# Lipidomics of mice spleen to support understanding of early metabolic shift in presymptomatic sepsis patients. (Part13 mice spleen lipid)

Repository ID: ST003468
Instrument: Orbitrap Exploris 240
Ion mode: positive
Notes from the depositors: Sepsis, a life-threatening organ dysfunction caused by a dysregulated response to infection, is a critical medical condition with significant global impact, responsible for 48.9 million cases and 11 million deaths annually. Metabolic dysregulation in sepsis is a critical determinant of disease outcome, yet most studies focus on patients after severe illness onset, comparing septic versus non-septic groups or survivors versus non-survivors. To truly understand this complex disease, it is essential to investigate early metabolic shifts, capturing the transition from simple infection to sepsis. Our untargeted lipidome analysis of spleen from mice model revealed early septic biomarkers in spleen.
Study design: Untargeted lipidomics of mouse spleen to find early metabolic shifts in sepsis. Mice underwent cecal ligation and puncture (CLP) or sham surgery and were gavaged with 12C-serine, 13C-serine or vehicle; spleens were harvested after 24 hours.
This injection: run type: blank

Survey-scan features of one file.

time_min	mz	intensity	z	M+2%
13.29	759.670	4.9e5	-	-
13.29	758.003	4.9e5	3	-
13.29	817.979	4.8e5	-	-
13.29	823.104	4.7e5	2	-
13.29	839.619	4.6e5	1	101
13.29	794.209	4.6e5	-	-
13.29	894.660	4.5e5	-	-
13.29	825.606	4.3e5	-	-
13.29	815.849	4.3e5	-	-
13.29	817.851	4.2e5	-	-
13.29	771.013	4.2e5	-	-
13.29	804.970	4.1e5	-	-
13.29	856.006	4.1e5	-	-
13.29	780.684	4.1e5	-	-
13.29	916.086	4.1e5	-	-
13.29	817.720	4.1e5	2	-
13.29	774.458	4.0e5	-	-
13.29	776.015	3.9e5	-	-
13.29	772.459	3.9e5	3	-
13.29	848.871	3.8e5	-	-
13.29	797.713	3.7e5	2	-
13.29	753.221	3.7e5	-	-
13.29	927.489	3.5e5	-	-
13.29	936.690	3.5e5	-	-
13.29	843.119	3.5e5	-	-
13.29	805.037	3.4e5	-	-
13.29	745.217	3.4e5	-	-
13.29	843.370	3.4e5	-	-
13.29	845.371	3.4e5	-	-
13.29	867.135	3.3e5	-	-
13.29	837.990	3.2e5	-	-
13.29	764.454	3.1e5	3	-
13.29	843.494	3.0e5	-	-
13.29	203.086	2.7e5	-	-
13.29	753.331	2.5e5	-	-
13.29	822.817	2.5e5	-	-
13.30	202.078	1.3e6	-	-
13.30	939.099	6.6e5	-	-
13.30	781.577	6.5e5	-	-
13.30	785.580	6.5e5	1	-
13.30	806.849	6.2e5	2	-
13.30	793.584	6.1e5	2	-
13.30	759.781	6.1e5	-	-
13.30	865.136	5.6e5	-	-
13.30	767.898	5.6e5	-	-
13.30	845.245	5.6e5	-	-
13.30	832.362	5.3e5	-	-
13.30	775.910	5.1e5	-	-
13.30	799.714	5.0e5	-	-
13.30	927.689	4.8e5	-	-
13.30	821.478	4.7e5	-	-
13.30	863.635	4.7e5	-	-
13.30	784.022	4.7e5	-	-
13.30	806.714	4.6e5	2	-
13.30	852.627	4.6e5	-	-
13.30	992.738	4.5e5	-	-
13.30	1169.364	4.5e5	-	-
13.30	896.658	4.4e5	-	-
13.30	799.465	4.4e5	-	-
13.30	798.476	4.3e5	3	-
13.30	771.123	4.3e5	-	-
13.30	740.217	4.3e5	-	-
13.30	837.866	4.2e5	-	-
13.30	766.451	4.2e5	-	-
13.30	844.622	4.2e5	2	-
13.30	814.350	4.1e5	-	-
13.30	800.144	4.1e5	-	-
13.30	771.232	4.0e5	-	-
13.30	786.955	4.0e5	-	-
13.30	965.712	3.9e5	-	-
13.30	857.756	3.8e5	-	-
13.30	835.866	3.7e5	-	-
13.30	830.362	3.6e5	-	-
13.30	890.522	3.6e5	-	-
13.30	735.542	3.6e5	-	-
13.30	1155.106	3.6e5	-	-
13.30	881.649	3.6e5	-	-
13.30	793.918	3.6e5	-	-
13.30	783.079	3.5e5	-	-
13.30	861.757	3.5e5	-	-
13.30	763.009	3.5e5	-	-
13.30	854.627	3.4e5	-	-
13.30	814.817	3.3e5	-	-
13.30	1169.864	3.1e5	-	-
13.30	869.138	3.0e5	2	-
13.30	846.999	2.9e5	-	-
13.30	852.250	2.9e5	-	-
13.30	921.674	2.8e5	-	-
13.30	738.767	2.7e5	-	-
13.30	852.377	2.6e5	-	-
13.30	774.072	2.6e5	-	-
13.30	863.510	2.6e5	-	-
13.30	927.891	2.5e5	-	-
13.31	806.596	7.5e5	-	-
13.31	819.603	7.3e5	-	-
13.31	826.858	6.7e5	-	-
13.31	779.454	6.2e5	-	-
13.31	795.257	6.1e5	3	-
13.31	814.100	6.0e5	2	-
13.31	795.430	5.9e5	-	-
13.31	837.617	5.8e5	2	-
13.31	764.675	5.7e5	-	-
13.31	819.726	5.6e5	-	-
13.31	761.448	5.5e5	-	-
13.31	780.797	5.5e5	-	-
13.31	834.237	5.4e5	-	-
13.31	783.911	5.2e5	-	-
13.31	774.237	5.1e5	-	-
13.31	811.600	5.0e5	2	-
13.31	823.479	4.9e5	-	-
13.31	821.108	4.9e5	-	-
13.31	368.425	4.8e5	-	-
13.31	856.129	4.7e5	2	-
13.31	792.138	4.7e5	-	-
13.31	776.076	4.5e5	-	-
13.31	834.365	4.4e5	-	-
13.31	846.625	4.4e5	-	-
13.31	788.695	4.3e5	-	-
13.31	782.243	4.3e5	3	-
13.31	801.342	4.3e5	-	-
13.31	801.701	4.3e5	-	-
13.31	756.445	4.1e5	-	-
13.31	835.617	4.1e5	-	-
13.31	890.653	4.1e5	-	-
13.31	788.798	4.1e5	-	-
13.31	755.112	4.1e5	-	-
13.31	826.733	4.0e5	2	-
13.31	730.539	3.9e5	-	-
13.31	839.867	3.9e5	-	-
13.31	766.341	3.9e5	-	-
13.31	811.487	3.8e5	-	-
13.31	768.122	3.4e5	-	-
13.31	868.887	3.4e5	-	-
13.31	769.347	3.4e5	3	-
13.31	763.118	3.3e5	-	-
13.31	762.562	3.3e5	3	-
13.31	801.216	3.3e5	-	-
13.31	939.500	3.2e5	-	-
13.31	1169.616	3.0e5	-	-
13.31	874.266	3.0e5	-	-
13.31	798.259	2.8e5	3	-
13.31	781.076	2.8e5	-	-
13.31	852.126	2.7e5	-	-
13.31	783.801	2.7e5	3	-
13.31	877.767	2.4e5	-	-
13.31	1183.624	2.4e5	-	-
13.33	723.532	7.2e5	-	-
13.33	859.631	7.1e5	-	-
13.33	801.589	6.6e5	-	-
13.33	779.018	5.6e5	-	-
13.33	848.625	5.6e5	-	-
13.33	801.469	5.1e5	-	-
13.33	795.472	4.9e5	-	-
13.33	800.036	4.9e5	-	-
13.33	797.587	4.9e5	-	-
13.33	854.251	4.7e5	-	-
13.33	746.555	4.7e5	-	-
13.33	843.244	4.7e5	-	-
13.33	800.255	4.5e5	-	-
13.33	803.092	4.3e5	-	-
13.33	767.678	4.3e5	3	-
13.33	904.670	4.2e5	-	-
13.33	810.346	4.2e5	-	-
13.33	950.907	4.2e5	-	-
13.33	877.645	4.2e5	-	-
13.33	1053.280	4.1e5	-	-
13.33	817.936	4.0e5	-	-
13.33	792.087	4.0e5	-	-
13.33	779.130	4.0e5	-	-
13.33	812.223	4.0e5	-	-
13.33	769.457	3.9e5	-	-
13.33	1125.832	3.8e5	-	-
13.33	859.755	3.8e5	-	-
13.33	783.203	3.8e5	-	-
13.33	826.046	3.8e5	-	-
13.33	790.361	3.8e5	-	-
13.33	839.493	3.7e5	-	-
13.33	801.811	3.4e5	-	-
13.33	748.218	3.0e5	-	-
13.33	765.901	3.0e5	-	-
13.33	801.923	3.0e5	-	-
13.33	901.662	2.9e5	-	-
13.33	870.514	2.8e5	-	-
13.33	864.885	2.8e5	-	-
13.33	821.229	2.7e5	-	-
13.33	733.543	2.4e5	-	-
13.34	788.581	9.6e5	-	-
13.34	777.461	6.3e5	-	-
13.34	806.481	5.6e5	-	-
13.34	841.245	5.6e5	-	-
13.34	798.367	5.5e5	3	-
13.34	809.706	5.5e5	-	-
13.34	809.596	5.4e5	2	-
13.34	796.586	5.3e5	3	-
13.34	841.495	4.9e5	-	-
13.34	915.677	4.4e5	-	-
13.34	815.976	4.3e5	-	-
13.34	787.134	4.2e5	-	-
13.34	778.912	4.2e5	-	-
13.34	796.810	4.1e5	-	-
13.34	848.506	4.1e5	-	-
13.34	785.460	4.0e5	-	-
13.34	881.262	3.9e5	-	-
13.34	846.873	3.7e5	-	-
13.34	939.301	3.6e5	-	-
13.34	784.243	3.5e5	-	-
13.34	864.639	3.5e5	-	-
13.34	796.698	3.3e5	-	-
13.34	753.110	3.3e5	-	-
13.34	828.483	3.1e5	-	-
13.34	779.354	3.1e5	-	-
13.34	1198.385	3.1e5	2	-
13.34	795.711	3.1e5	-	-
13.34	881.402	3.0e5	-	-
13.34	786.914	2.6e5	3	-
13.34	756.227	2.6e5	-	-
13.34	927.290	2.5e5	-	-
13.35	805.096	5.7e5	-	-
13.35	824.732	5.0e5	-	-
13.35	814.224	4.9e5	-	-
13.35	775.574	4.5e5	-	-
13.35	787.025	4.4e5	-	-
13.35	815.603	4.4e5	-	-
13.35	822.717	4.2e5	2	-
13.35	803.148	4.2e5	-	-
13.35	1184.126	3.8e5	-	-
13.35	835.736	3.7e5	-	-
13.35	813.043	3.6e5	-	-
13.35	811.372	3.6e5	-	-
13.35	962.516	3.5e5	-	-
13.35	1212.894	3.4e5	-	-
13.35	923.678	3.3e5	-	-
13.35	785.248	3.2e5	-	-
13.35	803.372	3.2e5	-	-
13.35	822.607	3.2e5	-	-
13.35	1198.137	3.1e5	2	-
13.35	780.467	3.1e5	-	-
13.35	919.675	3.0e5	-	-
13.35	938.898	2.9e5	-	-
13.35	863.138	2.8e5	-	-
13.35	777.352	2.7e5	3	-
13.35	870.638	2.7e5	-	-
13.35	749.552	2.6e5	-	-
13.35	808.148	2.6e5	3	-
13.35	832.113	2.6e5	-	-
13.35	816.046	2.5e5	-	-
13.35	861.133	2.3e5	-	-
13.36	610.540	1.4e6	1	-
13.36	764.573	8.6e5	-	-
13.36	605.585	7.1e5	-	-
13.36	626.514	5.8e5	-	-
13.36	974.126	4.7e5	-	-
13.36	973.923	4.5e5	-	-
13.36	804.596	4.2e5	3	-
13.36	985.730	4.2e5	-	-
13.36	821.049	4.0e5	-	-
13.36	814.937	3.9e5	-	-
13.36	810.222	3.9e5	-	-
13.36	850.502	3.9e5	-	-
13.36	908.669	3.8e5	-	-
13.36	791.694	3.7e5	-	-
13.36	874.141	3.6e5	-	-
13.36	775.682	3.5e5	-	-
13.36	850.128	3.4e5	-	-
13.36	785.359	3.4e5	3	-
13.36	793.475	3.3e5	-	-
13.36	812.932	3.3e5	3	-
13.36	790.028	3.3e5	-	-
13.36	1227.407	3.3e5	2	-
13.36	795.032	3.2e5	-	-
13.36	888.654	3.1e5	-	-
13.36	819.381	3.0e5	-	-
13.36	837.497	2.9e5	-	-
13.36	757.894	2.9e5	-	-
13.36	771.569	2.9e5	-	-
13.36	830.493	2.9e5	-	-
13.36	816.157	2.7e5	-	-
13.36	807.930	2.7e5	3	-
13.36	874.018	2.6e5	-	-
13.36	974.325	2.6e5	-	-
13.36	825.828	2.5e5	-	-
13.36	813.154	2.4e5	-	-
13.36	830.238	2.4e5	-	-
13.37	565.567	7.5e5	1	-
13.37	824.279	4.3e5	3	-
13.37	570.547	4.1e5	-	-
13.37	879.649	4.0e5	-	-
13.37	1008.746	3.8e5	1	-
13.37	985.332	3.8e5	-	-
13.37	799.922	3.6e5	-	-
13.37	799.806	3.6e5	-	-
13.37	824.861	3.6e5	-	-
13.37	824.448	3.5e5	-	-
13.37	962.715	3.5e5	-	-
13.37	826.609	3.4e5	-	-
13.37	962.316	3.3e5	-	-
13.37	610.625	3.2e5	-	-
13.37	973.722	3.0e5	-	-
13.37	872.265	2.9e5	-	-
13.38	638.656	8.2e5	1	-
13.38	997.341	4.2e5	-	-
13.38	997.141	4.1e5	-	-
13.38	791.587	2.9e5	-	-
13.38	1256.677	2.7e5	-	-
13.38	1213.148	2.6e5	-	-
13.38	1009.151	2.6e5	-	-
13.38	744.553	2.5e5	-	-
13.38	843.960	2.5e5	-	-
13.38	786.582	2.4e5	-	-
13.39	853.631	4.4e5	-	-
13.39	833.617	4.2e5	3	-
13.39	790.250	3.8e5	-	-
13.39	766.011	3.1e5	-	-
13.39	843.797	3.0e5	-	-
13.39	1008.547	2.5e5	-	-
13.39	811.155	2.5e5	-	-
13.40	1008.951	5.2e5	-	-
13.40	985.933	3.3e5	-	-
13.40	1020.558	3.2e5	-	-
13.40	804.488	2.9e5	-	-
13.40	1270.939	2.7e5	-	-
13.40	1032.366	2.6e5	-	-
13.41	1032.166	4.2e5	-	-
13.41	1020.358	2.9e5	-	-
13.41	785.755	2.5e5	-	-
13.42	1043.775	3.7e5	-	-
13.42	1020.759	3.6e5	-	-
13.42	1299.959	3.1e5	-	-
13.42	872.819	2.6e5	-	-
13.43	1043.975	3.1e5	-	-
13.43	1055.383	3.1e5	-	-
13.43	1043.574	2.6e5	-	-
13.43	758.853	2.4e5	-	-
13.45	1078.600	3.8e5	-	-
13.45	1031.967	3.1e5	-	-
13.45	1067.193	2.7e5	-	-
13.45	1066.589	2.6e5	1	-
13.45	1314.470	2.5e5	-	-
13.45	1079.001	2.4e5	-	-
13.45	1054.982	2.4e5	-	-
13.46	1078.800	2.8e5	-	-
13.46	1090.009	2.6e5	-	-
13.46	775.869	2.4e5	-	-
13.47	758.998	2.6e5	-	-
13.48	1113.424	3.2e5	-	-
13.48	792.021	3.0e5	-	-
13.48	1090.208	2.7e5	-	-
13.48	1090.409	2.7e5	-	-
13.48	1113.625	2.5e5	-	-
13.49	783.874	2.8e5	-	-
13.49	921.186	2.4e5	-	-
13.50	1125.033	3.2e5	-	-
13.51	808.602	2.8e5	-	-
13.51	1136.643	2.5e5	-	-
13.55	548.504	6.9e5	-	-
13.55	569.433	3.8e5	1	-
13.58	966.316	4.0e5	1	93
13.59	549.507	2.7e5	-	-
13.62	1146.326	1.9e6	1	-
13.62	936.270	2.4e5	1	71
13.62	1202.389	2.4e5	1	106
13.65	758.222	1.4e6	1	61
13.71	708.512	2.0e6	1	13
13.78	746.326	6.1e5	1	18
13.90	699.256	3.6e5	1	34
13.92	698.255	4.5e5	-	-
13.94	1220.345	1.3e6	1	-
13.94	1277.409	3.0e5	1	56
13.95	664.457	1.1e6	-	-
13.98	1041.337	2.9e5	1	50
13.98	1040.335	2.6e5	-	-
14.01	681.484	7.1e5	-	-
14.04	701.409	4.9e5	-	-
14.07	666.687	4.1e5	1	-
14.07	593.598	3.8e5	1	-
14.08	736.543	1.1e7	1	14
14.08	663.454	2.2e6	-	-
14.08	722.528	1.3e6	-	-
14.08	685.436	1.0e6	-	-
14.13	680.480	1.4e6	-	-
14.14	686.440	4.9e5	-	-
14.14	665.461	2.7e5	-	-
14.17	832.240	1.5e6	1	65
14.21	1294.364	7.7e5	1	-
14.27	619.528	2.9e5	1	-
14.29	647.459	3.5e5	1	10
14.35	610.661	5.9e5	1	10
14.35	537.572	5.5e5	1	-
14.36	774.358	7.1e5	1	17
14.38	772.274	2.5e5	1	51
14.42	656.583	2.6e5	1	-
14.46	1368.383	4.5e5	1	-
14.57	906.259	1.5e6	1	77
14.69	1442.402	2.6e5	1	-
14.78	647.559	3.1e5	1	-
14.86	638.692	1.2e6	1	10
14.86	565.603	9.4e5	1	8
14.86	802.389	5.6e5	1	18
14.89	980.278	1.6e6	1	92
14.89	1036.341	2.6e5	1	80
